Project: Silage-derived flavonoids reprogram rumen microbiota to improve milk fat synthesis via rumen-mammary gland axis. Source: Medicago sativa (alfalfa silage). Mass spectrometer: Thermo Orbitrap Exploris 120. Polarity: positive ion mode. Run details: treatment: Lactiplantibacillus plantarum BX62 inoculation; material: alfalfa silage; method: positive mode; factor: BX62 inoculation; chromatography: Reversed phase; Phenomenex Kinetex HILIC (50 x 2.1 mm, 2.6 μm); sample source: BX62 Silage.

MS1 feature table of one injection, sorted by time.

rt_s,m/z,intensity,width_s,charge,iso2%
32,471.1616,3.0e6,5,1,-
32,167.0837,2.5e6,4,-,-
32,72.0090,1.3e6,6,-,-
32,139.0176,1.3e6,8,-,-
33,487.1387,6.1e6,5,1,-
33,166.0737,3.6e6,5,-,-
33,158.9964,2.2e6,7,-,-
33,115.5202,2.0e6,9,-,-
33,336.0861,1.9e6,6,-,-
33,217.0382,1.7e6,8,-,-
33,307.0334,2.7e6,7,-,-
34,198.0072,8.4e6,7,-,-
34,156.9805,4.1e6,7,-,-
34,88.1119,2.3e6,4,-,-
34,275.0072,9.4e6,5,1,-
34,120.0205,4.2e6,6,-,-
34,200.0229,2.7e6,7,-,-
35,99.5071,3.9e6,6,-,-
35,174.9911,1.7e6,7,-,-
35,226.0238,1.6e6,11,-,-
35,90.0280,1.5e6,8,-,-
35,98.9751,8.1e6,7,-,-
35,258.0735,3.1e6,7,-,-
35,85.0758,2.0e6,2,-,-
35,158.0124,1.4e6,6,-,-
35,134.0446,5.8e6,6,-,-
35,111.0151,3.6e6,6,-,-
35,76.0392,1.7e6,12,-,-
35,148.0601,1.5e6,13,-,-
36,89.5065,3.5e6,7,-,-
36,108.5124,2.8e6,7,-,-
36,135.0838,2.6e6,9,-,-
36,213.9794,1.8e6,4,-,-
36,132.0962,1.7e6,1,-,-
36,127.0500,4.8e6,4,-,-
37,281.1490,6.6e6,3,1,-
37,289.1391,5.8e6,3,-,-
37,443.6623,3.7e6,2,2,-
37,185.0594,3.4e6,2,-,-
37,187.1441,3.0e6,40,-,-
37,413.1556,2.1e6,2,-,-
37,344.1815,2.0e6,3,-,-
37,380.0965,1.7e6,2,-,-
37,306.0590,1.4e6,2,-,-
37,397.2076,1.3e6,2,-,-
37,423.1434,1.3e6,3,-,-
37,206.0842,9.4e6,2,1,-
37,167.0837,8.6e6,2,-,-
37,550.1629,8.1e6,2,1,24
37,441.2338,7.8e6,2,1,-
37,583.2434,7.7e6,2,1,-
37,300.1548,7.3e6,2,-,-
37,429.2702,6.5e6,2,-,-
37,699.2694,6.1e6,2,1,-
37,107.0489,6.1e6,3,-,-
37,265.0579,5.8e6,3,-,-
37,314.1230,5.8e6,2,-,-
37,268.1037,5.5e6,4,-,-
37,227.1024,5.5e6,2,-,-
37,267.1102,4.8e6,2,-,-
37,367.1969,4.3e6,2,-,-
37,443.2862,4.3e6,2,-,-
37,284.1599,4.3e6,2,-,-
37,249.0848,4.2e6,2,-,-
37,567.2659,4.1e6,2,1,-
37,307.1682,3.9e6,2,-,-
37,288.1913,3.5e6,2,-,-
37,418.1640,3.1e6,2,-,-
37,123.0332,3.0e6,3,-,-
37,385.0838,3.0e6,2,-,-
37,272.1598,3.0e6,2,-,-
37,455.2496,2.9e6,2,-,-
37,357.2129,2.9e6,18,-,-
37,95.0489,2.9e6,3,-,-
37,683.2919,2.9e6,2,1,-
37,180.0879,2.8e6,2,-,-
37,330.2021,2.8e6,2,-,-
37,287.1235,2.7e6,2,-,-
37,79.0539,2.5e6,3,-,-
37,209.0919,2.5e6,3,-,-
37,441.1865,2.3e6,2,-,-
37,216.1358,2.3e6,2,-,-
37,451.6507,2.3e6,2,2,-
37,484.2761,2.2e6,1,-,-
37,595.2075,2.1e6,2,-,-
37,77.0385,2.0e6,2,-,-
37,244.0398,1.9e6,2,-,-
37,327.1655,1.8e6,2,-,-
37,538.1828,1.7e6,1,-,-
37,364.1629,1.7e6,3,-,-
37,597.2584,1.6e6,1,-,-
37,381.2127,1.5e6,2,-,-
37,259.1285,1.5e6,2,-,-
37,325.0790,1.5e6,2,-,-
37,93.0696,1.5e6,3,-,-
37,599.2154,1.4e6,1,-,-
37,292.1264,1.4e6,2,-,-
37,184.0603,1.4e6,2,-,-
37,246.1336,1.3e6,3,-,-
37,276.1075,1.3e6,2,-,-
37,230.1514,1.3e6,2,-,-
38,317.1340,9.1e6,3,1,-
38,342.1655,8.8e6,2,1,-
38,342.1401,7.1e6,2,1,-
38,286.1760,5.6e6,9,-,-
38,146.1173,5.3e6,3,-,-
38,459.0894,5.0e6,2,-,-
38,217.1540,5.0e6,3,-,-
38,360.2017,4.8e6,2,-,-
38,328.1387,4.5e6,3,-,-
38,238.1107,4.0e6,2,-,-
38,685.2798,3.8e6,2,1,-
38,202.1437,3.1e6,2,-,-
38,234.0983,3.0e6,3,-,-
38,91.0540,2.9e6,3,-,-
38,489.2336,2.7e6,3,1,-
38,353.1338,2.5e6,3,-,-
38,275.0428,2.5e6,2,-,-
38,314.2074,2.4e6,3,-,-
38,300.1913,2.4e6,3,-,-
38,322.1495,2.3e6,3,-,-
38,228.0665,2.3e6,2,-,-
38,208.1326,2.2e6,3,-,-
38,210.0501,2.0e6,4,-,-
38,289.0917,1.9e6,3,-,-
38,459.6369,1.9e6,1,2,-
38,515.2178,1.9e6,1,-,-
38,121.0780,1.9e6,2,-,-
38,332.2173,1.7e6,2,-,-
38,346.1967,1.7e6,3,-,-
38,246.1810,1.6e6,23,-,-
38,357.2496,1.5e6,12,-,-
38,556.1727,1.5e6,2,-,-
38,259.0680,1.4e6,2,-,-
38,572.1445,1.4e6,2,-,-
38,198.1234,1.4e6,19,-,-
38,316.1862,1.3e6,4,-,-
38,193.0966,1.3e6,3,-,-
38,248.0764,6.2e6,4,-,-
38,295.1650,5.9e6,4,1,-
38,421.1336,3.9e6,2,-,-
38,280.0262,3.5e6,4,-,-
38,443.1157,3.4e6,2,-,-
38,323.1602,3.0e6,2,-,-
38,178.1221,2.6e6,3,-,-
38,282.1335,2.3e6,3,-,-
38,210.1125,2.2e6,3,-,-
38,358.1968,1.9e6,3,-,-
38,195.1223,1.5e6,2,-,-
38,318.1652,1.5e6,4,-,-
38,222.0433,1.4e6,3,-,-
38,355.0897,1.4e6,3,-,-
38,220.0840,1.3e6,4,-,-
38,246.0557,1.3e6,3,-,-
38,347.1805,1.3e6,2,-,-
38,146.0597,1.3e6,4,-,-
38,361.1073,1.2e6,2,-,-
39,230.0817,2.7e6,3,-,-
39,223.1074,2.6e6,4,-,-
39,190.1628,2.5e6,29,-,-
39,180.0629,2.2e6,3,-,-
39,233.0783,2.2e6,3,-,-
39,219.0760,2.1e6,3,-,-
39,356.1339,1.9e6,6,-,-
39,196.0367,1.9e6,3,-,-
39,217.1042,1.8e6,3,-,-
39,398.1413,1.5e6,3,-,-
39,320.1103,1.2e6,3,-,-
39,158.0812,3.9e6,3,-,-
39,394.1972,3.4e6,3,-,-
39,100.0755,3.5e6,3,-,-
39,191.0733,1.6e6,3,-,-
40,200.0916,2.5e6,4,-,-
40,175.0861,2.1e6,7,-,-
40,229.1184,5.4e6,3,-,-
40,267.1337,3.7e6,6,-,-
40,251.1009,2.5e6,5,-,-
40,216.1231,2.3e6,5,-,-
40,363.2137,1.4e6,6,-,-
40,342.1184,8.1e6,3,1,-
40,200.0593,2.2e6,16,-,-
40,179.1283,1.4e6,22,-,-
40,198.0076,1.3e6,5,-,-
41,189.0070,2.9e6,11,-,-
41,203.1128,2.1e6,18,-,-
41,391.1712,1.4e6,3,-,-
41,293.0545,1.4e6,7,-,-
41,219.0539,1.3e6,9,-,-
41,97.9912,4.4e6,14,-,-
41,388.1959,1.8e6,3,-,-
41,91.0359,1.7e6,11,-,-
42,261.0734,9.5e6,3,1,10
42,184.0817,5.5e6,11,-,-
42,159.0327,4.4e6,23,-,-
42,223.1176,2.8e6,3,-,-
42,158.0465,2.5e6,7,-,-
42,279.1339,2.5e6,5,-,-
42,457.1719,2.2e6,6,1,-
42,181.0284,1.6e6,17,-,-
42,332.1814,1.6e6,8,-,-
42,277.1047,5.8e6,4,1,-
42,217.0683,4.0e6,92,-,-
42,304.1504,3.4e6,5,1,-
42,229.1491,1.7e6,3,-,-
43,103.1228,9.0e6,23,-,-
43,134.0447,5.4e6,15,-,-
43,216.0864,1.6e6,5,-,-
43,198.0760,1.4e6,4,-,-
43,302.2071,1.7e6,9,-,-
43,150.0494,1.5e6,4,-,-
44,242.0999,5.2e6,4,1,-
44,438.1909,1.3e6,8,-,-
44,201.0607,2.6e6,5,-,-
44,293.1132,1.9e6,4,-,-
44,102.0912,8.4e6,16,-,-
44,217.0383,5.0e6,4,-,-
44,81.0334,4.2e6,19,-,-
44,109.0283,4.0e6,16,-,-
44,101.0596,2.5e6,9,-,-
44,108.5307,2.2e6,4,-,-
45,263.1390,7.4e6,9,-,-
45,281.0992,1.8e6,4,-,-
45,120.0387,1.7e6,5,-,-
45,99.5254,1.6e6,5,-,-
46,106.5150,1.8e6,5,-,-
46,171.0626,3.2e6,9,-,-
46,155.0314,2.5e6,6,-,-
46,265.1546,2.0e6,11,-,-
46,227.9954,1.6e6,6,-,-
46,281.1134,1.4e6,5,-,-
47,131.0702,2.6e6,10,-,-
47,212.0230,1.3e6,6,-,-
47,115.0389,3.7e6,6,-,-
47,115.5203,2.4e6,7,-,-
47,192.0691,2.2e6,4,-,-
47,214.0507,1.8e6,4,-,-
47,127.0284,1.4e6,7,-,-
47,456.2131,1.4e6,6,1,-
48,160.0967,2.0e6,6,-,-
48,199.0576,3.4e6,8,-,-
48,381.1293,1.9e6,6,1,-
49,159.0651,3.1e6,7,-,-
49,249.9796,1.5e6,4,-,-
50,218.1022,8.9e6,5,1,-
50,200.0917,2.3e6,5,-,-
51,240.0842,8.4e6,5,1,-
51,307.0925,1.9e6,9,-,-
51,256.0582,1.6e6,5,-,-
51,149.0414,1.3e6,6,-,-
51,80.0494,7.0e6,16,-,-
51,245.1859,3.6e6,12,-,-
51,251.1003,1.5e6,6,-,-
51,376.1866,8.1e6,8,1,-
51,223.1176,2.3e6,6,-,-
51,81.0698,2.2e6,11,-,-
51,89.1072,2.2e6,41,-,-
52,422.1920,4.4e6,7,1,-
52,433.2083,1.5e6,5,1,-
53,427.2074,1.9e6,4,1,-
53,261.1307,9.6e6,7,1,-
53,277.1046,5.5e6,7,1,7
53,112.0868,4.7e6,16,1,-
54,261.1441,5.3e6,6,1,-
54,239.1487,3.8e6,8,1,-
54,486.1871,1.4e6,4,-,-
54,103.1228,8.0e6,2,-,-
54,243.0528,7.6e6,14,-,-
54,139.0728,2.4e6,9,-,-
54,405.1865,2.3e6,15,1,-
55,112.0869,4.4e6,3,-,-
56,188.0878,2.7e6,7,-,-
56,205.1168,1.7e6,3,-,-
56,115.0543,1.3e6,7,-,-
57,615.2549,1.6e6,10,1,-
57,251.1365,6.6e6,30,-,-
58,236.1278,1.5e6,9,-,-
58,188.0791,7.2e6,11,-,-
58,205.1069,4.4e6,13,-,-
59,81.5204,9.4e6,13,-,-
59,103.1228,7.8e6,6,1,-
59,161.1073,1.3e6,14,-,-
59,205.0841,5.7e6,13,-,-
59,112.0867,4.3e6,2,1,-
59,632.2503,1.7e6,7,-,-
59,188.0590,9.0e6,13,-,-
59,303.0650,3.9e6,12,1,-
59,130.0648,3.7e6,13,1,-
59,147.0632,2.1e6,13,-,-
59,231.1603,1.4e6,26,-,-
59,252.1462,1.3e6,12,-,-
60,463.1062,2.2e6,11,-,-
60,144.0807,5.5e6,14,-,-
60,206.0945,5.2e6,13,-,-
60,431.1693,2.7e6,11,1,-
60,132.0806,2.1e6,13,1,-
60,118.0649,2.0e6,13,-,-
60,159.0915,3.7e6,13,-,-
60,249.0608,2.2e6,15,-,-
60,632.7520,1.4e6,8,2,-
61,118.0861,7.9e6,3,-,-
61,319.0373,3.8e6,13,1,-
61,221.0917,3.3e6,15,-,-
61,143.0726,3.0e6,12,-,-
61,667.1958,2.3e6,10,1,-
61,447.1336,2.0e6,11,-,-
61,651.2236,1.9e6,10,-,-
61,115.0542,1.5e6,3,-,-
61,117.0575,1.3e6,14,-,-
63,295.1287,4.5e6,8,1,-
63,70.0125,7.3e6,2,-,-
63,533.1765,4.3e6,10,1,-
63,188.0879,1.4e6,3,-,-
65,70.0651,1.3e6,33,-,-
66,351.0686,4.0e6,6,1,-
66,118.0862,7.7e6,20,-,-
66,81.0334,4.3e6,53,-,-
66,121.0647,2.5e6,27,-,-
66,103.1229,5.9e6,26,-,-
66,112.0869,4.3e6,60,1,-
66,109.0283,3.9e6,72,-,-
66,311.0760,2.2e6,6,1,-
67,90.0548,4.0e6,34,-,-
67,216.0317,2.1e6,116,-,-
68,158.9724,1.2e6,88,-,-
70,249.9796,2.0e6,11,1,10
70,81.5205,8.3e6,10,-,-
71,381.1293,1.3e6,15,-,-
72,337.1395,1.4e6,22,-,-
73,218.1022,4.1e6,13,-,-
73,102.0912,9.2e6,13,-,-
74,99.0803,1.4e6,13,-,-
74,70.0126,8.2e6,17,-,-
76,305.1572,1.7e6,22,-,-
76,200.9966,1.4e6,106,-,-
77,175.0052,2.7e6,82,-,-
80,102.0913,9.8e6,6,-,-
80,81.5205,8.1e6,5,-,-
80,199.0011,3.1e6,108,-,-
80,229.1492,1.4e6,6,-,-
81,145.0495,1.5e6,102,-,-
82,212.0894,1.9e6,21,1,-
84,70.0126,7.5e6,23,-,-
84,104.0706,5.6e6,5,-,-
84,83.0855,4.7e6,20,1,-
85,102.0913,8.2e6,6,-,-
85,217.0748,1.4e6,28,-,-
86,79.0211,5.1e6,126,-,-
86,72.0808,3.7e6,17,-,-
94,265.1548,2.8e6,35,-,-
94,102.0913,8.2e6,4,-,-
94,81.5205,7.1e6,3,-,-
94,141.0885,3.1e6,45,1,-
94,233.0473,2.3e6,22,-,-
95,80.0495,4.1e6,10,-,-
97,81.5205,7.3e6,3,-,-
97,102.0913,6.6e6,4,-,-
97,116.0706,8.1e6,13,-,-
105,132.9582,2.1e6,69,-,-
106,80.0495,3.7e6,3,-,-
109,102.0913,6.6e6,2,-,-
110,157.9746,2.1e6,97,-,-
110,104.0705,3.7e6,170,-,-
113,192.9923,2.2e6,85,-,-
115,81.5205,6.6e6,7,-,-
117,86.0963,8.3e6,10,-,-
119,81.5205,6.5e6,3,-,-
120,116.0706,6.5e6,20,-,-
124,70.0126,7.6e6,42,-,-
124,121.0076,1.3e6,78,-,-
125,81.5205,7.1e6,6,-,-
125,102.0913,7.0e6,10,-,-
127,86.0963,7.8e6,3,-,-
127,81.5205,7.7e6,3,-,-
127,102.0912,6.9e6,3,-,-
131,235.0393,2.5e6,106,-,-
131,153.9789,1.6e6,103,-,-
131,163.0181,8.9e6,64,-,-
131,186.0341,7.5e6,17,-,-
131,145.0075,1.3e6,56,-,-
131,173.9848,1.9e6,97,-,-
131,144.0236,1.5e6,36,-,-
133,205.0652,7.1e6,71,-,-
133,205.0892,4.9e6,13,-,-
133,190.1074,2.2e6,15,-,-
134,197.0008,6.0e6,126,1,-
134,244.0978,5.2e6,16,1,-
137,333.0171,1.9e6,13,-,-
137,382.1080,1.2e6,11,-,-
137,304.1657,8.2e6,8,1,55
138,321.1313,9.1e6,4,1,7
138,100.0756,2.3e6,10,-,-
138,227.1642,1.3e6,7,1,-
139,102.0913,9.5e6,10,-,-
139,80.0494,9.4e6,13,-,-
139,247.1078,3.7e6,7,1,-
139,697.2724,2.0e6,4,-,-
139,326.1213,1.5e6,6,-,-
140,304.1395,1.9e6,7,-,-
140,169.0473,6.9e6,5,1,-
140,304.1294,2.5e6,6,-,-
